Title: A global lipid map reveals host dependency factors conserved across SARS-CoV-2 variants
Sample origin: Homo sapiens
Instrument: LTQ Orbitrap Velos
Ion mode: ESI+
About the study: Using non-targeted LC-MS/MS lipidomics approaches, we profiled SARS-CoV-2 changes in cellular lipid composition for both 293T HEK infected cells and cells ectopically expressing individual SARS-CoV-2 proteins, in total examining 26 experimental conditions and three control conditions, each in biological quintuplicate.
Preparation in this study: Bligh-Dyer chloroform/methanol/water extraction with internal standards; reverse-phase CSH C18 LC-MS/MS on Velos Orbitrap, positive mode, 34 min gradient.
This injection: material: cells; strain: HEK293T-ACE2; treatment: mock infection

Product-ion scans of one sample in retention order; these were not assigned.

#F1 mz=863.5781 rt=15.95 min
msms = [(846.913, 23), (845.623, 55), (843.658, 42), (819.412, 35), (798.630, 22), (776.449, 56), (775.242, 31), (771.509, 18), (762.373, 21), (747.576, 32), (720.926, 41), (719.432, 25), (709.679, 22), (650.683, 26), (627.524, 42), (607.475, 31), (599.387, 30), (581.355, 46), (569.510, 40), (540.106, 21), (524.286, 35), (507.294, 51), (504.220, 52), (503.106, 59), (419.097, 21), (352.405, 36), (339.267, 100), (184.058, 26)]

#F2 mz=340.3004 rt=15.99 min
msms = [(340.398, 1), (340.352, 5), (340.332, 1), (340.301, 100), (340.208, 5), (339.346, 1), (339.289, 12), (339.193, 1)]

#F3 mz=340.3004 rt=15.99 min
msms = [(323.286, 64), (322.342, 95), (321.255, 24), (305.323, 13), (304.307, 23), (301.985, 9), (280.283, 40), (266.289, 66), (265.195, 100), (262.225, 11), (257.240, 25), (248.299, 41), (241.283, 19), (224.202, 13), (211.158, 16), (177.172, 24), (167.172, 12), (165.206, 13), (153.042, 9), (152.177, 9), (149.112, 34), (136.121, 20), (135.174, 32), (133.055, 10), (121.020, 29), (109.093, 19), (97.136, 29), (82.975, 19)]

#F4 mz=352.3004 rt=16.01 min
msms = [(346.201, 12), (335.342, 100), (334.261, 47), (324.404, 14), (316.252, 15), (311.023, 10), (293.283, 19), (292.304, 9), (289.330, 11), (274.009, 8), (270.198, 9), (262.098, 8), (259.171, 4), (252.161, 4), (249.250, 12), (228.146, 28), (220.135, 30), (219.186, 8), (214.019, 4), (198.113, 8), (172.998, 33), (172.196, 73), (171.182, 42), (170.136, 7), (161.154, 6), (140.913, 5)]

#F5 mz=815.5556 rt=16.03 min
msms = [(806.115, 17), (799.615, 14), (798.572, 18), (797.740, 100), (796.851, 17), (779.264, 12), (771.604, 24), (744.593, 9), (708.944, 9), (672.498, 11), (609.674, 10), (574.465, 12), (536.605, 10), (533.479, 14), (523.712, 10), (522.490, 28), (520.492, 16), (510.903, 9), (506.456, 17), (408.265, 12), (361.242, 9), (335.340, 10), (325.180, 12), (245.129, 9), (228.163, 21), (227.288, 28), (207.945, 18), (184.092, 47)]

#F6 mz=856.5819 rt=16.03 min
msms = [(838.685, 6), (796.452, 7), (769.516, 7), (758.579, 5), (755.549, 27), (671.697, 12), (600.435, 4), (599.471, 100), (258.003, 55), (184.043, 5)]

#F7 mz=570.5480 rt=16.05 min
msms = [(496.458, 14), (328.291, 13), (272.241, 100), (271.302, 4), (254.228, 23), (225.090, 49), (207.128, 5), (149.046, 7), (135.019, 10), (123.034, 5)]

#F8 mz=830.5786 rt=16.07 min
msms = [(794.199, 12), (771.588, 9), (767.458, 10), (743.390, 6), (732.445, 5), (726.586, 4), (713.699, 16), (689.482, 14), (663.470, 5), (661.458, 7), (645.687, 11), (600.519, 28), (599.740, 15), (588.235, 11), (570.674, 100), (559.523, 5), (524.622, 6), (523.420, 6), (485.211, 12), (454.402, 9), (446.333, 10), (430.148, 5), (376.405, 5), (361.207, 9), (346.380, 7), (325.281, 4), (273.125, 9), (184.074, 17)]

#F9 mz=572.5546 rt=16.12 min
msms = [(498.566, 10), (497.549, 14), (330.337, 5), (329.270, 15), (328.310, 10), (274.216, 24), (273.223, 100), (272.195, 79), (256.196, 5), (255.233, 22), (254.236, 18), (227.139, 12), (226.133, 43), (225.149, 45), (208.151, 5), (207.139, 5), (172.195, 4), (151.119, 5), (150.109, 7), (149.039, 6), (137.025, 5), (136.018, 8), (135.030, 12), (123.005, 8), (122.021, 4), (121.000, 5)]

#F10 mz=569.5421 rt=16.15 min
msms = [(552.649, 7), (496.573, 16), (272.337, 61), (271.312, 72), (270.172, 8), (254.286, 46), (225.168, 100), (207.095, 8), (164.120, 4), (151.139, 5), (149.126, 50)]

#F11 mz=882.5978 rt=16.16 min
msms = [(850.716, 5), (824.385, 6), (781.559, 19), (626.442, 13), (625.514, 100), (609.406, 4), (577.407, 6), (570.639, 4), (511.134, 5), (257.991, 54)]

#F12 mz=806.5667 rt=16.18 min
msms = [(806.566, 42), (789.328, 14), (788.571, 45), (787.455, 20), (730.674, 14), (719.471, 8), (706.622, 10), (701.635, 9), (671.836, 8), (640.328, 8), (621.496, 12), (607.476, 21), (603.890, 10), (599.547, 11), (576.168, 12), (549.539, 100), (482.293, 12), (480.460, 9), (402.254, 11), (386.156, 12), (341.372, 27), (321.241, 10), (283.251, 8), (258.096, 74), (227.246, 25), (201.093, 11), (185.104, 25), (184.027, 59)]

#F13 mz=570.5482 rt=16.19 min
msms = [(497.521, 9), (496.529, 11), (329.295, 7), (328.288, 16), (273.248, 41), (272.247, 100), (255.215, 9), (254.253, 22), (226.180, 14), (225.163, 51), (207.151, 5), (172.147, 5), (149.107, 5), (137.060, 6), (135.040, 10), (123.063, 7), (121.029, 4)]

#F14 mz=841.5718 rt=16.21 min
msms = [(841.572, 100), (823.526, 25), (821.874, 21), (804.806, 10), (782.315, 19), (778.968, 65), (770.518, 21), (700.461, 27), (681.665, 13), (680.507, 7), (674.409, 48), (661.576, 15), (642.504, 16), (570.630, 22), (538.193, 20), (531.517, 10), (513.264, 16), (512.456, 18), (484.026, 18), (482.444, 8), (471.274, 9), (464.410, 10), (431.931, 29), (357.439, 8), (344.306, 9), (314.384, 27), (227.282, 20), (184.117, 12)]

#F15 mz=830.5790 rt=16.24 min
msms = [(812.698, 54), (811.458, 21), (771.741, 26), (770.149, 19), (758.568, 15), (738.911, 15), (733.036, 15), (645.552, 25), (610.759, 20), (609.486, 24), (588.381, 17), (571.905, 17), (570.641, 34), (560.781, 15), (548.577, 16), (541.250, 29), (529.541, 15), (460.354, 15), (445.311, 16), (420.351, 23), (419.667, 24), (363.427, 15), (355.226, 15), (343.350, 16), (303.363, 15), (255.255, 17), (185.027, 19), (184.079, 100)]

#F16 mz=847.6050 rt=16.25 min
msms = [(832.631, 11), (831.573, 33), (816.641, 63), (790.584, 33), (789.438, 12), (763.568, 51), (761.328, 17), (747.539, 32), (744.607, 15), (742.576, 12), (736.657, 20), (727.414, 14), (721.424, 11), (707.843, 16), (675.691, 18), (663.901, 17), (649.540, 53), (647.813, 30), (627.584, 17), (625.399, 11), (608.358, 13), (607.631, 15), (596.491, 12), (572.314, 16), (569.882, 14), (534.401, 12), (223.101, 23), (221.986, 100)]

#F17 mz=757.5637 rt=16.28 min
msms = [(572.556, 100), (571.553, 18), (570.548, 16), (184.073, 23)]

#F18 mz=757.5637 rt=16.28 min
msms = [(572.577, 100), (571.577, 19), (570.561, 16)]

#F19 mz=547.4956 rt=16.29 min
msms = [(538.497, 6), (530.513, 100), (529.507, 28), (528.661, 5), (514.188, 6), (512.278, 6), (491.601, 7), (489.664, 16), (465.557, 7), (427.214, 18), (413.217, 5), (404.494, 4), (381.348, 30), (380.342, 70), (378.316, 9), (346.409, 9), (319.231, 4), (312.350, 4), (311.355, 10), (297.230, 4), (295.198, 7), (263.232, 5), (227.215, 15), (213.260, 5), (210.107, 64)]

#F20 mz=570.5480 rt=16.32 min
msms = [(496.534, 14), (328.294, 13), (272.271, 100), (271.310, 7), (254.257, 23), (225.160, 48), (207.228, 4), (149.060, 6), (137.057, 6), (135.058, 10), (123.146, 7), (121.112, 4)]

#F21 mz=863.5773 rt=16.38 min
msms = [(854.640, 14), (831.509, 7), (827.181, 5), (825.634, 6), (806.617, 8), (805.649, 31), (762.931, 12), (717.917, 9), (690.534, 9), (683.175, 6), (678.689, 100), (677.555, 10), (676.933, 7), (649.620, 8), (625.652, 11), (581.276, 11), (578.477, 23), (576.446, 5), (558.369, 5), (539.151, 7), (519.570, 10), (512.112, 7), (510.529, 6), (385.243, 11), (294.002, 9), (284.729, 8), (236.046, 9), (228.249, 13)]

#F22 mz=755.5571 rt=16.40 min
msms = [(571.552, 100), (570.547, 8), (272.297, 8), (262.052, 5), (207.999, 5), (186.079, 6), (185.078, 13), (184.074, 76)]

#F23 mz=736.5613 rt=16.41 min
msms = [(718.524, 6), (707.527, 4), (706.535, 4), (692.824, 18), (678.580, 24), (677.668, 5), (595.467, 100), (571.653, 6), (570.619, 20), (551.638, 15), (255.268, 4), (235.082, 5), (184.099, 7)]

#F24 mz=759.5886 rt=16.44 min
msms = [(742.645, 16), (741.463, 23), (731.721, 9), (728.507, 16), (724.543, 11), (707.189, 53), (705.780, 7), (700.451, 16), (697.216, 17), (679.761, 15), (662.458, 10), (661.792, 14), (618.623, 28), (575.769, 14), (574.638, 100), (573.637, 41), (572.693, 44), (569.661, 5), (551.544, 8), (524.074, 12), (503.102, 16), (417.047, 5), (345.352, 16), (327.180, 9), (325.337, 8), (295.047, 8), (289.159, 13), (184.115, 10)]

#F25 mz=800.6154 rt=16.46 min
msms = [(783.454, 5), (782.419, 19), (745.420, 7), (741.423, 88), (713.545, 8), (627.641, 9), (617.578, 6), (615.621, 5), (591.327, 6), (571.639, 100), (570.431, 66), (545.441, 7), (537.823, 10), (496.298, 40), (478.324, 7), (230.971, 38), (184.003, 22)]

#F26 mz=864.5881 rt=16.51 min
msms = [(806.746, 5), (804.408, 4), (763.786, 13), (763.125, 12), (679.654, 7), (607.611, 100), (606.904, 9), (571.650, 5), (566.371, 19), (486.205, 5), (395.042, 4), (385.286, 7), (324.357, 30), (257.942, 68)]

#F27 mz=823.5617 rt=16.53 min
msms = [(805.693, 16), (765.568, 25), (764.442, 7), (763.570, 6), (759.615, 12), (737.399, 20), (734.993, 6), (722.530, 6), (652.503, 7), (639.475, 8), (638.627, 100), (637.708, 5), (610.519, 14), (601.373, 7), (569.397, 10), (546.191, 8), (543.489, 5), (525.651, 9), (496.725, 7), (479.506, 8), (364.307, 6), (312.315, 7), (283.285, 24), (253.096, 6), (221.968, 8), (213.089, 5), (185.067, 8), (184.024, 12)]

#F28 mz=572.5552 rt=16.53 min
msms = [(498.572, 11), (497.531, 14), (330.344, 6), (329.326, 19), (328.359, 12), (274.274, 28), (273.287, 100), (272.274, 84), (256.289, 6), (255.278, 22), (254.279, 25), (227.187, 9), (226.174, 44), (225.201, 54), (208.189, 4), (173.193, 6), (153.120, 5), (151.148, 6), (150.094, 8), (149.139, 7), (138.063, 5), (137.067, 7), (136.136, 8), (135.084, 16), (123.076, 7), (121.107, 7)]

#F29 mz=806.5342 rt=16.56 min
msms = [(788.621, 10), (705.555, 20), (694.463, 5), (687.509, 14), (625.674, 9), (607.567, 100), (589.575, 4), (533.536, 20), (515.480, 4), (185.087, 5), (183.996, 23)]

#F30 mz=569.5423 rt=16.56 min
msms = [(495.586, 19), (327.366, 17), (271.227, 100), (253.257, 18), (225.183, 41), (149.130, 4), (137.135, 6), (135.091, 12), (123.079, 6), (121.093, 6)]

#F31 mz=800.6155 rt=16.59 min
msms = [(783.707, 42), (782.796, 34), (781.667, 7), (774.722, 7), (742.666, 30), (741.586, 89), (740.541, 16), (713.588, 24), (655.350, 9), (646.672, 9), (642.708, 9), (627.454, 41), (613.581, 13), (607.336, 8), (589.729, 7), (571.546, 98), (570.656, 100), (569.588, 8), (559.118, 7), (558.500, 7), (545.605, 12), (511.270, 9), (465.256, 9), (464.469, 9), (283.270, 32), (255.316, 9), (231.097, 34), (184.162, 10)]

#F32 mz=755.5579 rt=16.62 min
msms = [(570.549, 90), (359.331, 4), (299.260, 7), (272.297, 5), (225.222, 6), (185.077, 16), (184.074, 100)]

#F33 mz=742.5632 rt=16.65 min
msms = [(724.692, 9), (705.584, 4), (698.535, 5), (683.402, 59), (601.504, 24), (570.572, 16), (535.648, 5), (183.991, 100)]

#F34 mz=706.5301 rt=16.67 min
msms = [(186.078, 11), (185.078, 27), (184.074, 100)]

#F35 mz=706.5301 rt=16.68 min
msms = [(186.000, 16), (184.990, 32), (184.017, 100)]

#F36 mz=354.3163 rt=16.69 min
msms = [(354.316, 100), (354.282, 1), (354.229, 6), (353.304, 12)]

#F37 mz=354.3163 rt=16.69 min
msms = [(351.324, 7), (347.197, 5), (339.293, 10), (337.319, 96), (336.328, 100), (325.400, 16), (320.281, 10), (319.227, 22), (318.335, 12), (298.361, 8), (295.248, 17), (280.327, 32), (277.201, 5), (270.274, 8), (267.019, 6), (248.259, 6), (229.172, 6), (224.209, 6), (208.220, 7), (200.110, 6), (175.127, 23), (170.054, 9), (165.182, 10), (160.092, 13), (130.099, 6), (127.111, 9), (122.142, 9), (103.005, 63)]

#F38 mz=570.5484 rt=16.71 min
msms = [(570.553, 17), (496.531, 16), (328.323, 12), (272.276, 100), (271.339, 4), (254.275, 21), (225.143, 49), (207.202, 4), (149.088, 5), (137.118, 5), (135.043, 8), (123.032, 6)]

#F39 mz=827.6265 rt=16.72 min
msms = [(809.580, 5), (768.437, 55), (767.352, 46), (733.532, 9), (726.602, 23), (725.798, 5), (644.508, 12), (571.502, 20), (570.481, 100), (523.285, 4), (522.404, 8), (257.981, 53), (184.045, 6)]

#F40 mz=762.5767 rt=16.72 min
msms = [(621.488, 6), (550.333, 17), (529.249, 6), (462.827, 5), (337.277, 5), (314.693, 5), (216.846, 5), (204.790, 5), (184.074, 100), (153.868, 5)]

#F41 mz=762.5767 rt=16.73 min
msms = [(744.727, 4), (704.626, 14), (621.482, 100), (577.598, 25), (550.284, 38), (183.997, 20)]

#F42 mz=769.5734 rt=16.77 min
msms = [(751.585, 7), (732.816, 7), (725.905, 28), (710.501, 8), (702.780, 10), (686.449, 10), (671.547, 19), (664.641, 18), (645.540, 13), (628.469, 13), (592.338, 8), (584.516, 79), (583.798, 16), (570.608, 29), (530.277, 7), (529.428, 13), (362.264, 44), (357.333, 7), (295.335, 9), (283.223, 10), (255.263, 26), (227.983, 21), (227.124, 100), (205.993, 9), (199.228, 11), (185.062, 12), (184.048, 15), (171.163, 10)]

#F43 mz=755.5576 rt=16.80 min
msms = [(570.549, 36), (185.078, 14), (184.074, 100)]

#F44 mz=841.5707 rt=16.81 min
msms = [(828.436, 18), (797.514, 14), (783.599, 17), (782.359, 33), (767.317, 30), (747.634, 18), (723.504, 16), (721.253, 41), (683.672, 34), (656.663, 29), (628.746, 15), (615.474, 15), (613.539, 24), (586.234, 26), (585.331, 12), (584.686, 19), (583.642, 22), (574.245, 12), (573.609, 20), (570.826, 41), (546.456, 20), (479.360, 20), (477.234, 51), (476.388, 100), (451.350, 15), (450.248, 36), (433.032, 19), (401.426, 13)]

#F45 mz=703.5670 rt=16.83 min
msms = [(685.559, 15), (186.019, 12), (185.028, 34), (184.019, 100)]

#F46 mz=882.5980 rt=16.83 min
msms = [(781.614, 32), (641.917, 5), (626.587, 31), (625.594, 100), (258.007, 51), (185.102, 5), (184.080, 14)]

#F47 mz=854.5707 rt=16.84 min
msms = [(760.496, 16), (759.500, 11), (183.978, 100)]

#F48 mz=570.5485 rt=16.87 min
msms = [(371.254, 4), (328.351, 15), (272.289, 100), (271.263, 6), (254.248, 26), (225.150, 61), (207.146, 6), (172.207, 5), (151.081, 5), (149.102, 7), (137.033, 6), (135.033, 11), (123.055, 6), (120.977, 5)]

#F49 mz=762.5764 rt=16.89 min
msms = [(657.081, 6), (648.651, 5), (621.486, 16), (603.823, 4), (422.343, 5), (363.826, 4), (337.277, 12), (307.092, 4), (241.177, 4), (184.074, 100)]

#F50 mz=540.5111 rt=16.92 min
msms = [(531.868, 7), (528.096, 7), (523.440, 58), (522.517, 35), (521.397, 7), (510.593, 5), (508.671, 5), (499.956, 7), (484.190, 4), (458.686, 4), (441.372, 9), (433.437, 6), (420.417, 7), (419.514, 5), (418.439, 6), (414.419, 5), (382.679, 4), (378.840, 8), (373.423, 10), (327.297, 100), (297.178, 5), (264.197, 8), (187.209, 6), (177.212, 9)]

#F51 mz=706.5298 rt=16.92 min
msms = [(186.078, 13), (185.078, 28), (184.074, 100)]
